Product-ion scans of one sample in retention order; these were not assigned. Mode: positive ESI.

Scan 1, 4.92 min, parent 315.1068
105.034:0.236
121.068:0.075
149.057:1.000
150.061:0.113
171.100:0.176
177.087:0.161
187.081:0.084
189.109:0.164
215.021:0.081
313.156:0.093

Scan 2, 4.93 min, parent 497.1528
109.105:0.191
130.076:0.199
143.105:0.206
153.087:0.191
240.099:0.199
261.107:1.000
337.098:0.267
377.189:0.199
397.698:0.199
447.262:0.237

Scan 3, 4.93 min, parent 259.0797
95.085:0.821
99.079:0.750
117.087:0.857
149.094:0.785
160.075:0.821
164.078:0.785
198.991:0.785
240.170:0.857
247.222:0.893
257.232:1.000

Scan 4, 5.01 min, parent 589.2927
213.110:0.272
227.125:0.543
383.204:0.284
397.219:0.181
401.214:1.000
402.216:0.302
415.231:0.359
553.299:0.478
554.299:0.322
571.310:0.460

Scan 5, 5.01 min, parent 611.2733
130.076:0.658
212.090:0.711
251.104:0.658
265.148:1.000
337.097:0.921
417.257:0.684
429.056:0.711
476.086:0.711
560.023:0.711
608.313:0.737

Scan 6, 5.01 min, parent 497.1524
95.085:0.279
189.135:0.349
209.158:0.291
245.082:0.395
261.108:1.000
289.219:0.279
295.187:0.302
442.984:0.279
446.331:0.337
477.336:0.291

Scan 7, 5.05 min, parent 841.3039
91.055:0.543
117.069:0.831
144.087:0.661
167.085:0.661
221.132:1.000
279.175:0.865
339.195:0.543
365.122:0.644
541.247:0.576
602.262:0.559

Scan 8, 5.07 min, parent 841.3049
95.050:0.375
105.068:1.000
143.089:0.330
221.130:0.432
279.179:0.489
421.193:0.591
439.201:0.307
481.216:0.647
483.241:0.307
722.303:0.307

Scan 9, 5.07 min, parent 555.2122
111.114:0.403
121.066:0.403
131.084:0.952
141.084:0.387
191.100:0.403
261.115:0.435
275.206:0.629
305.173:0.419
357.198:0.564
495.224:1.000

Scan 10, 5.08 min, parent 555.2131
95.085:0.509
117.069:0.774
131.082:1.000
159.075:0.547
180.078:0.509
261.103:0.774
286.978:0.528
399.250:0.679
449.275:0.925
495.212:0.509

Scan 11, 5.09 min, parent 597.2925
111.078:0.168
171.100:0.175
191.133:0.182
337.095:0.280
433.259:0.182
564.355:0.189
565.295:0.182
584.328:0.189
594.349:0.259
595.341:1.000

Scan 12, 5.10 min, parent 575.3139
227.126:0.565
245.136:0.356
261.109:0.254
337.102:0.308
369.226:0.550
387.237:1.000
399.234:0.266
415.230:0.445
539.321:0.393
557.329:0.586

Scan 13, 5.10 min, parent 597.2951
121.062:0.221
171.103:0.197
209.144:0.197
227.128:0.303
277.218:0.197
295.112:0.197
577.308:0.229
583.348:0.229
594.326:0.197
595.336:1.000

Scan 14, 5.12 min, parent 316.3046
96.090:0.088
105.031:0.413
121.066:0.082
125.125:0.079
149.058:1.000
161.133:0.082
173.077:0.085
177.089:0.088
279.229:0.101
300.283:0.139

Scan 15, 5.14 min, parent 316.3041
105.033:0.211
106.038:0.129
149.058:1.000
150.060:0.192
153.055:0.082
177.089:0.136
207.084:0.085
245.205:0.098
256.087:0.082
279.231:0.117

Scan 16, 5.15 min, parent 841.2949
143.096:0.979
155.086:0.587
235.150:0.587
279.131:0.935
302.162:0.587
340.199:0.609
481.202:0.718
541.234:1.000
601.269:0.609
807.459:0.783

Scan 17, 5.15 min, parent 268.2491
114.984:0.611
123.131:0.639
125.094:1.000
159.086:0.666
179.003:0.750
191.051:0.639
233.182:0.722
233.209:0.583
249.173:0.722
253.187:0.695

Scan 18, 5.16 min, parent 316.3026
105.031:0.281
111.074:0.075
137.098:0.084
149.058:1.000
150.061:0.234
177.084:0.109
233.221:0.070
257.017:0.067
269.264:0.086
279.230:0.142

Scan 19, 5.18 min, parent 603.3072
227.126:0.597
261.105:0.169
397.219:0.479
398.222:0.192
415.229:1.000
416.233:0.397
567.316:0.404
568.315:0.144
585.328:0.463
586.326:0.150

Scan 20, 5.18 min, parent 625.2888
125.095:0.093
126.096:0.049
310.233:0.093
335.220:0.089
336.219:0.041
337.104:1.000
337.231:0.134
338.106:0.309
338.238:0.046
339.110:0.041

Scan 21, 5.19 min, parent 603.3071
125.094:0.360
227.126:0.670
365.131:1.000
366.133:0.322
397.217:0.531
415.227:0.946
416.237:0.310
567.314:0.434
568.318:0.329
585.324:0.764

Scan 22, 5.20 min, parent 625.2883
205.118:0.084
227.119:0.084
310.222:0.097
335.212:0.122
337.103:1.000
338.106:0.216
339.108:0.116
365.134:0.106
411.176:0.084
623.372:0.103

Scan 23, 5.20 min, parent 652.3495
132.114:0.071
337.102:1.000
337.231:0.100
338.109:0.185
339.108:0.078
365.137:0.192
366.137:0.078
498.737:0.069
649.358:0.085
650.358:0.078

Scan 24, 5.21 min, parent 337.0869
125.096:0.090
143.082:0.086
151.038:0.090
151.940:0.093
171.025:0.090
219.101:0.093
293.124:0.093
329.167:0.093
335.088:0.093
335.216:1.000

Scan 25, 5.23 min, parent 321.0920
128.060:0.406
133.063:1.000
141.068:0.547
151.079:0.640
161.063:0.453
176.078:0.844
209.115:0.422
259.170:0.469
263.115:0.422
319.195:0.422

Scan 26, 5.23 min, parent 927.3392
117.070:0.223
281.185:0.191
305.186:0.383
447.201:0.202
567.247:0.218
627.273:0.356
688.289:0.165
747.337:0.176
923.013:1.000
924.019:0.851

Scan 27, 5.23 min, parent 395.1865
105.032:0.470
123.043:0.171
177.089:1.000
178.092:0.225
195.102:0.139
201.106:0.183
273.168:0.200
359.254:0.082
377.194:0.134
378.196:0.067

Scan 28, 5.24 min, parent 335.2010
105.030:0.544
106.034:0.253
149.057:0.683
150.061:1.000
151.064:0.304
207.133:0.266
221.140:0.291
263.128:0.291
316.162:0.291
333.199:0.848

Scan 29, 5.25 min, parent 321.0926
159.116:0.806
175.113:0.722
200.984:0.694
201.168:0.722
229.140:0.667
230.140:0.778
245.079:0.667
250.147:0.694
275.197:1.000
304.111:0.722

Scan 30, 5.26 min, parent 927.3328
131.084:0.284
195.116:0.259
508.236:0.241
567.255:0.235
568.256:0.259
627.279:0.253
629.271:0.198
923.013:1.000
923.430:0.204
924.015:0.586

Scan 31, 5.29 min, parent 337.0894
133.061:0.124
150.059:0.110
150.964:0.110
180.086:0.114
193.095:0.124
209.074:0.129
288.219:0.133
308.900:0.124
314.044:0.148
335.215:1.000

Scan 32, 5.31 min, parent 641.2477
128.062:0.877
129.068:0.490
144.097:0.490
175.036:0.531
199.142:0.796
260.172:0.510
303.175:0.551
365.124:1.000
561.273:0.653
637.305:0.632

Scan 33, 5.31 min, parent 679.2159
335.221:0.094
337.104:0.669
338.105:0.142
353.255:0.062
363.208:0.077
365.135:1.000
366.137:0.352
367.137:0.116
676.341:0.075
677.425:0.069

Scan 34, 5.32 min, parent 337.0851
152.068:0.103
167.139:0.118
184.177:0.143
192.140:0.108
200.872:0.108
203.104:0.113
221.115:0.123
277.172:0.108
305.179:0.108
335.216:1.000

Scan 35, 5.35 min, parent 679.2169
149.057:0.082
247.065:0.060
337.103:0.594
338.106:0.150
345.163:0.044
365.133:1.000
365.191:0.047
366.137:0.184
367.139:0.055
677.386:0.045

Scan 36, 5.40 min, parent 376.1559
105.032:0.237
149.058:1.000
150.061:0.125

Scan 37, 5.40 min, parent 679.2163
337.103:0.491
338.106:0.101
365.134:1.000
366.135:0.286
367.137:0.044

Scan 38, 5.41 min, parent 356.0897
105.032:0.211
149.058:1.000
195.014:0.042
197.009:0.058
217.137:0.042
229.173:0.042
267.053:0.056
299.087:0.074
319.184:0.043
348.207:0.042

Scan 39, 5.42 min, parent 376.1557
105.032:0.202
149.058:1.000
150.062:0.111

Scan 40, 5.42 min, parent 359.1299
105.032:0.501
106.038:0.063
149.058:0.467
150.061:0.113
163.073:1.000
164.076:0.041
165.084:0.045

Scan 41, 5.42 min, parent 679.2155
337.102:0.683
338.106:0.126
365.133:1.000
366.137:0.254

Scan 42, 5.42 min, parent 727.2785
91.055:0.735
129.066:0.817
131.082:0.551
226.167:0.592
337.105:0.633
367.181:0.572
411.232:1.000
497.105:0.510
624.372:0.592
628.756:0.592

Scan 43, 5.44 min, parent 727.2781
117.070:0.488
119.083:0.678
155.083:0.381
183.110:0.393
225.163:1.000
337.106:0.833
338.102:0.512
411.232:0.535
427.192:0.464
725.312:0.464

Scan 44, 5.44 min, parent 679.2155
111.080:0.043
337.103:0.636
338.108:0.090
361.228:0.117
362.230:0.041
365.133:1.000
366.137:0.323
367.140:0.061
641.402:0.046
677.452:0.050

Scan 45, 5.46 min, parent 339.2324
337.103:1.000

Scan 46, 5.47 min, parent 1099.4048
141.068:0.483
179.085:0.416
195.111:0.382
207.110:0.483
208.118:0.450
515.283:0.551
619.288:0.562
679.304:0.551
979.416:0.719
1095.508:1.000

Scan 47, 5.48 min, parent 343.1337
105.032:0.348
106.035:0.054
129.067:0.050
163.073:1.000
164.077:0.108
293.216:0.052
305.666:0.048
308.191:0.048
311.176:0.046
341.161:0.046

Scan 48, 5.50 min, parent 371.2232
125.095:0.415
127.110:0.488
132.077:0.329
171.099:0.890
189.112:1.000
193.065:0.329
227.122:0.573
259.061:0.317
305.249:0.317
315.684:0.317

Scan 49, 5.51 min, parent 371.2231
107.085:0.284
127.111:0.363
138.045:0.265
149.057:0.343
163.080:0.510
171.097:1.000
189.109:0.627
227.128:0.725
271.138:0.304
369.259:0.382

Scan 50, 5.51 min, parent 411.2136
109.065:0.694
165.089:0.639
177.057:0.750
205.081:1.000
211.138:0.639
263.144:0.666
289.091:0.639
306.124:0.666
322.707:0.750
358.263:0.777

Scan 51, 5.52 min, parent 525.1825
113.107:0.794
119.086:0.736
179.113:0.706
239.133:0.853
253.108:0.706
317.166:0.736
385.248:0.882
469.295:0.736
487.361:0.794
523.327:1.000

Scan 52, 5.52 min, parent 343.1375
105.031:0.791
106.034:0.116
163.074:1.000
164.078:0.244
165.089:0.077
171.099:0.084
209.083:0.077
221.001:0.080
291.199:0.106
318.049:0.080

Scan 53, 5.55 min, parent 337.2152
115.040:0.833
119.081:0.833
143.103:0.833
193.034:0.733
193.167:0.767
245.216:0.900
263.070:0.733
319.167:0.733
327.165:0.833
335.211:1.000

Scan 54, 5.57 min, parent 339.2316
105.030:0.055
163.072:0.052
321.209:0.042
337.103:1.000
337.230:0.061

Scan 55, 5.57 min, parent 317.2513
105.032:0.652
106.032:0.117
141.127:0.123
149.058:1.000
150.061:0.228
165.132:0.098
167.137:0.089
253.249:0.142
263.240:0.098
281.242:0.123

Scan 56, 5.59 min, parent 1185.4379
285.163:0.430
299.177:0.523
443.265:0.384
825.373:0.511
945.410:0.570
946.429:0.570
1005.423:1.000
1006.421:0.418
1065.460:0.523
1126.470:0.500

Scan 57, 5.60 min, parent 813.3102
129.068:1.000
131.085:0.726
145.101:0.661
209.129:0.613
251.175:0.645
311.197:0.823
513.233:0.597
633.278:0.742
732.347:0.839
811.410:0.645

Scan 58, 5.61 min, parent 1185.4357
443.251:0.584
503.287:0.488
705.319:0.643
706.327:0.453
825.364:0.548
1005.425:1.000
1065.465:0.643
1066.465:0.607
1125.467:0.893
1126.469:0.477

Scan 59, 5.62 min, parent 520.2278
105.031:0.412
117.091:0.380
118.092:0.269
163.073:1.000
164.075:0.326
221.111:0.143
239.125:0.127
265.102:0.176
498.495:0.196
507.510:0.127

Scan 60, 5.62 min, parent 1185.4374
383.235:0.579
443.248:0.645
765.347:0.606
766.347:0.579
885.390:0.724
945.399:1.000
1005.440:0.829
1006.425:0.856
1065.449:0.987
1125.471:0.842

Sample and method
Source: Homo sapiens
Mass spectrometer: maXis
Material: skin swab
Data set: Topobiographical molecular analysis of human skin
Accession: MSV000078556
